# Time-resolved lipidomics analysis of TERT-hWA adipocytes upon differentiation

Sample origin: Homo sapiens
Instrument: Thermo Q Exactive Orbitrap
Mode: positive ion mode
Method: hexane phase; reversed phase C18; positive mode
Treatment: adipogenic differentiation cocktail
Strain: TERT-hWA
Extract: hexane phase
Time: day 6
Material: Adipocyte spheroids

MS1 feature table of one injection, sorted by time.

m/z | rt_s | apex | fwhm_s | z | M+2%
352.234 | 1929 | 5.1e4 | 69 | - | -
672.526 | 1929 | 4.5e4 | 35 | - | -
430.244 | 1931 | 8.3e4 | 271 | - | -
317.305 | 1931 | 6.9e4 | 672 | - | -
429.844 | 1931 | 6.6e4 | 311 | - | -
335.256 | 1931 | 5.7e4 | 401 | - | -
555.178 | 1931 | 4.8e4 | 48 | - | -
586.453 | 1931 | 4.4e4 | 19 | - | -
587.549 | 1934 | 1.4e5 | 247 | - | -
399.250 | 1934 | 1.1e5 | 849 | - | -
391.108 | 1934 | 9.2e4 | 556 | - | -
323.147 | 1934 | 6.2e4 | 75 | - | -
604.791 | 1934 | 5.9e4 | 149 | - | -
585.377 | 1934 | 4.9e4 | 64 | - | -
257.175 | 1934 | 4.6e4 | 29 | - | -
886.768 | 1934 | 4.3e4 | 19 | - | -
567.322 | 1936 | 1.4e5 | 319 | - | -
616.816 | 1936 | 9.2e4 | 149 | - | -
297.131 | 1936 | 6.0e4 | 279 | - | -
386.919 | 1936 | 4.4e4 | 40 | - | -
685.437 | 1939 | 2.0e5 | 602 | 1 | -
284.994 | 1939 | 1.3e5 | 260 | - | -
385.776 | 1939 | 6.3e4 | 45 | - | -
445.637 | 1939 | 5.9e4 | 21 | - | -
454.293 | 1939 | 5.7e4 | 101 | - | -
592.821 | 1939 | 5.5e4 | 53 | - | -
416.374 | 1939 | 4.6e4 | 24 | - | -
906.826 | 1939 | 4.5e4 | 27 | - | -
351.330 | 1942 | 8.3e4 | 1050 | - | -
513.420 | 1942 | 8.2e4 | 879 | - | -
478.179 | 1942 | 7.9e4 | 602 | - | -
320.244 | 1942 | 5.0e4 | 16 | - | -
286.202 | 1942 | 4.8e4 | 35 | - | -
295.116 | 1942 | 4.5e4 | 21 | - | -
369.888 | 1944 | 1.7e5 | 725 | - | -
480.159 | 1944 | 6.5e4 | 588 | - | -
588.553 | 1944 | 6.3e4 | 181 | - | -
561.882 | 1944 | 5.5e4 | 11 | - | -
260.150 | 1944 | 5.5e4 | 377 | - | -
326.342 | 1944 | 5.4e4 | 40 | - | -
298.246 | 1944 | 5.0e4 | 19 | - | -
258.171 | 1944 | 4.8e4 | 29 | - | -
348.991 | 1947 | 1.7e5 | 602 | - | -
302.197 | 1947 | 1.6e5 | 1042 | - | -
641.839 | 1947 | 9.3e4 | 162 | - | -
331.223 | 1947 | 9.0e4 | 720 | - | -
256.176 | 1947 | 8.1e4 | 1174 | - | -
538.801 | 1947 | 6.1e4 | 247 | - | -
300.114 | 1947 | 3.9e4 | 16 | - | -
570.437 | 1950 | 1.8e5 | 194 | - | -
559.518 | 1950 | 1.5e5 | 226 | 1 | -
614.820 | 1950 | 1.5e5 | 181 | - | -
469.330 | 1950 | 1.4e5 | 612 | - | -
534.863 | 1950 | 1.3e5 | 284 | - | -
573.851 | 1950 | 1.2e5 | 194 | - | -
602.851 | 1950 | 9.5e4 | 231 | - | -
684.804 | 1950 | 7.3e4 | 183 | - | -
738.826 | 1950 | 6.3e4 | 99 | - | -
283.176 | 1950 | 5.9e4 | 32 | - | -
363.311 | 1950 | 4.3e4 | 13 | - | -
311.929 | 1952 | 2.3e5 | 242 | - | -
262.051 | 1952 | 1.8e5 | 364 | - | -
350.988 | 1952 | 1.7e5 | 610 | - | -
335.175 | 1952 | 1.1e5 | 239 | - | -
670.838 | 1952 | 9.0e4 | 162 | - | -
363.231 | 1952 | 8.0e4 | 16 | - | -
750.794 | 1952 | 7.8e4 | 181 | - | -
709.826 | 1952 | 7.4e4 | 159 | - | -
432.281 | 1952 | 5.9e4 | 29 | - | -
269.075 | 1952 | 5.8e4 | 77 | - | -
365.106 | 1955 | 2.5e5 | 11 | - | -
612.879 | 1955 | 2.5e5 | 16 | - | -
896.797 | 1955 | 2.2e5 | 13 | - | -
558.858 | 1955 | 2.1e5 | 27 | - | -
964.784 | 1955 | 1.9e5 | 13 | - | -
680.867 | 1955 | 1.9e5 | 13 | - | -
651.867 | 1955 | 1.8e5 | 19 | - | -
694.833 | 1955 | 1.8e5 | 13 | - | -
787.841 | 1955 | 1.7e5 | 13 | - | -
626.845 | 1955 | 1.7e5 | 16 | - | -
719.855 | 1955 | 1.5e5 | 13 | - | -
855.829 | 1955 | 1.2e5 | 11 | - | -
379.250 | 1955 | 1.2e5 | 16 | - | -
313.236 | 1955 | 9.2e4 | 885 | - | -
304.300 | 1955 | 9.2e4 | 27 | - | -
443.335 | 1955 | 9.1e4 | 59 | - | -
332.331 | 1955 | 7.9e4 | 16 | - | -
388.255 | 1955 | 7.5e4 | 720 | - | -
356.389 | 1955 | 7.3e4 | 21 | - | -
368.426 | 1955 | 5.8e4 | 19 | - | -
369.298 | 1955 | 5.7e4 | 37 | - | -
256.080 | 1955 | 5.4e4 | 24 | - | -
385.292 | 1955 | 5.4e4 | 19 | - | -
272.259 | 1955 | 5.3e4 | 59 | - | -
270.978 | 1958 | 2.5e5 | 13 | - | -
799.831 | 1958 | 2.5e5 | 8 | - | -
697.851 | 1958 | 2.4e5 | 11 | - | -
901.812 | 1958 | 2.2e5 | 8 | - | -
315.178 | 1958 | 2.2e5 | 35 | - | -
423.276 | 1958 | 2.1e5 | 8 | - | -
